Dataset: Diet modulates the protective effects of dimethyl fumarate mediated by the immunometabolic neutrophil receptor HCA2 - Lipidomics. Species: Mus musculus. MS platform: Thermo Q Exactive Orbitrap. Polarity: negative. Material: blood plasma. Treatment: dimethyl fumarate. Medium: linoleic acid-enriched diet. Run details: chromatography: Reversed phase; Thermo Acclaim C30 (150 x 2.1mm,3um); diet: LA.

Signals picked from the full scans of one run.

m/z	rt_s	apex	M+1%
1265.691	72	8.8e5	60
1221.666	72	5.8e5	-
1509.783	72	3.9e5	-
588.896	72	3.0e5	-
568.839	74	6.5e5	-
578.868	74	5.8e5	-
558.810	74	5.7e5	-
510.880	74	5.7e5	-
576.782	74	5.4e5	-
1387.743	74	5.3e5	83
516.825	74	5.1e5	-
490.823	74	5.0e5	-
1343.716	74	5.0e5	-
574.784	74	4.8e5	-
502.849	74	4.7e5	-
618.765	74	4.4e5	-
526.854	74	4.3e5	-
520.908	74	3.9e5	-
594.841	74	3.5e5	-
1211.639	74	2.9e5	-
586.811	74	2.7e5	-
1533.751	74	2.7e5	-
592.884	74	2.6e5	-
1522.822	74	2.4e5	-
1577.778	74	2.4e5	-
1257.667	74	2.2e5	-
498.765	76	5.5e5	-
566.752	76	5.3e5	-
482.791	76	5.1e5	-
540.750	76	5.1e5	-
550.779	76	4.5e5	-
556.724	76	4.1e5	-
506.797	76	3.9e5	-
508.794	76	3.6e5	-
644.770	76	3.6e5	-
480.794	76	3.6e5	-
548.782	76	3.4e5	-
592.756	76	2.8e5	-
642.772	76	2.6e5	-
542.747	76	2.3e5	-
514.739	76	2.2e5	-
374.052	76	2.1e5	-
476.890	76	1.6e5	-
395.095	78	5.2e5	-
462.645	78	3.2e5	-
430.961	83	9.7e5	-
418.999	83	9.5e5	-
291.057	83	3.3e5	-
1345.718	83	2.9e5	-
649.120	85	9.8e5	-
643.104	85	9.4e5	-
366.985	85	8.4e5	-
269.075	85	7.2e5	-
627.138	85	6.4e5	-
731.036	85	5.1e5	-
450.118	85	5.0e5	-
428.111	85	4.3e5	-
703.040	85	3.8e5	-
333.023	85	2.7e5	-
512.268	85	2.4e5	-
316.044	85	2.0e5	-
621.121	88	8.5e5	-
347.003	88	4.4e5	-
496.274	88	3.9e5	-
680.050	88	2.8e5	-
439.246	91	6.4e5	-
283.155	91	4.6e5	-
979.162	91	2.5e5	-
348.998	91	1.5e5	-
305.143	94	2.1e5	-
556.325	94	1.7e5	-
256.015	94	1.5e5	-
345.207	94	1.5e5	-
401.254	94	1.4e5	-
405.264	96	5.9e5	22
365.023	96	5.3e5	-
453.286	96	4.6e5	-
497.167	96	3.3e5	-
367.020	96	2.5e5	-
1017.112	96	1.7e5	-
673.453	96	1.0e5	-
267.160	98	8.4e5	20
309.040	98	1.8e5	-
395.243	101	4.5e5	20
293.175	101	3.2e5	-
761.354	101	2.2e5	48
309.171	101	1.6e5	-
582.341	101	1.1e5	-
314.242	101	9.5e4	-
346.055	101	7.0e4	-
491.337	103	3.2e5	38
306.174	103	2.6e5	-
431.220	103	1.7e5	-
301.008	103	1.1e5	-
263.165	103	9.1e4	-
1076.036	103	7.7e4	-
634.152	103	7.5e4	-
257.176	103	6.7e4	-
391.285	105	1.6e5	-
988.108	105	8.1e4	-
353.010	105	7.2e4	-
281.175	105	6.8e4	-
396.960	105	5.0e4	-
420.218	107	3.4e5	26
528.294	107	1.5e5	-
348.233	107	1.1e5	-
319.191	107	5.2e4	-
311.223	108	1.5e5	-
349.238	108	1.4e5	-
267.114	108	8.4e4	-
752.334	108	6.3e4	-
693.136	108	5.5e4	-
1038.086	108	4.9e4	-
729.112	108	4.2e4	-
396.215	109	1.9e5	-
478.198	109	1.1e5	-
720.155	109	6.9e4	-
685.288	109	6.7e4	-
783.265	109	4.7e4	-
1025.052	111	1.1e5	-
355.212	111	7.2e4	-
1011.097	111	6.1e4	-
474.239	111	5.1e4	-
1003.071	111	4.7e4	-
698.911	111	4.6e4	-
697.023	111	4.6e4	-
313.238	112	3.0e5	-
343.062	112	1.2e5	-
655.443	112	8.8e4	-
711.985	112	7.5e4	-
1047.035	112	7.3e4	-
454.221	112	6.3e4	-
1049.044	112	4.5e4	-
1063.004	114	4.9e4	-
688.997	117	1.4e5	-
283.191	117	5.9e4	-
785.139	117	5.8e4	-
1092.005	117	4.9e4	-
277.180	118	1.9e5	-
403.065	118	1.4e5	-
510.283	118	1.3e5	33
687.318	118	1.1e5	-
414.232	118	4.8e4	-
295.191	118	4.0e4	-
321.207	118	3.8e4	-
672.105	118	3.8e4	-
297.153	121	3.9e5	19
1041.022	121	6.8e4	-
617.273	121	6.5e4	-
368.985	121	6.1e4	-
1078.970	121	5.8e4	-
1069.015	121	5.4e4	-
378.273	123	5.4e4	-
713.988	123	5.2e4	-
710.979	124	1.7e5	-
377.269	124	1.1e5	-
690.003	124	5.2e4	-
604.326	124	4.7e4	-
1106.972	124	3.9e4	-
485.068	125	2.2e5	36
434.972	125	5.6e4	-
357.228	127	1.1e5	-
418.999	127	6.8e4	-
521.045	127	6.0e4	-
351.181	127	4.8e4	-
547.956	127	3.9e4	-
285.207	128	8.0e4	-
543.257	128	6.8e4	-
610.315	129	2.0e5	36
550.294	129	1.3e5	-
334.205	129	1.0e5	-
389.269	129	5.9e4	-
425.017	129	5.1e4	-
586.315	131	8.6e5	31
593.273	131	1.2e5	-
309.174	133	8.1e5	-
526.293	133	5.1e5	-
315.254	133	3.8e5	-
569.273	133	2.1e5	-
419.280	133	8.5e4	-
269.088	133	7.7e4	-
455.241	133	7.5e4	-
404.247	133	6.3e4	-
371.243	133	6.1e4	-
643.289	135	3.0e5	38
326.187	135	1.5e5	-
818.316	135	8.4e4	-
498.262	135	8.3e4	-
309.207	135	6.3e4	-
811.296	136	2.4e5	-
780.366	136	1.8e5	-
502.272	136	1.5e5	-
630.302	136	1.5e5	-
536.299	136	1.4e5	-
979.600	139	9.5e5	38
580.286	139	7.2e5	-
1029.615	139	3.1e5	50
648.274	139	2.9e5	-
1086.590	139	2.5e5	-
550.314	139	2.2e5	-
